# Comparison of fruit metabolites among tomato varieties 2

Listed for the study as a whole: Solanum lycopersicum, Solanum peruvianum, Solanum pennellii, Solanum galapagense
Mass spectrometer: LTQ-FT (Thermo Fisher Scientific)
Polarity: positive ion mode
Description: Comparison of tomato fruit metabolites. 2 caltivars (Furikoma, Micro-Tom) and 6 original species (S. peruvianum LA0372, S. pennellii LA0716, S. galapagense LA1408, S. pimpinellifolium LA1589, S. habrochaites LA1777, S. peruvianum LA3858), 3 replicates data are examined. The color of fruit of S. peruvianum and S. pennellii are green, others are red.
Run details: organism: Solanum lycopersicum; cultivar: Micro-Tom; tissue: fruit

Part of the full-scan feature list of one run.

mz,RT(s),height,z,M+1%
469.353,642,1.2e4,-,-
810.432,642,1.2e4,-,-
541.281,642,8.1e3,-,-
224.186,642,7.3e3,-,-
279.159,642,6.6e3,-,-
142.098,642,5.1e3,-,-
198.185,643,1.4e4,-,-
309.997,643,1.2e4,-,-
195.088,645,1.3e4,-,-
348.070,645,9.5e3,-,-
172.080,647,1.0e4,-,-
197.096,647,7.7e3,-,-
260.096,648,3.5e4,-,-
834.406,648,7.4e3,-,-
322.077,650,1.4e4,-,-
813.217,652,3.7e4,-,-
792.287,652,2.1e4,-,-
738.322,652,1.5e4,-,-
309.997,652,1.2e4,-,-
378.045,652,8.7e3,-,-
810.674,653,4.0e3,-,-
378.038,655,2.4e4,-,-
818.912,655,1.9e4,-,-
236.184,657,2.9e4,-,-
268.104,657,2.0e4,-,-
812.417,657,1.0e4,-,-
287.222,657,7.7e3,-,-
378.042,657,7.5e3,-,-
607.264,657,7.3e3,-,-
1118.720,660,1.4e4,1,79
391.284,662,9.7e3,-,-
1102.665,662,6.4e3,-,-
811.375,663,5.0e3,-,-
1146.752,665,7.2e3,-,-
223.108,667,2.4e4,-,-
249.206,669,3.7e4,-,-
308.091,669,8.1e3,-,-
143.118,669,7.7e3,-,-
235.185,669,3.3e3,-,-
182.081,670,5.7e4,-,-
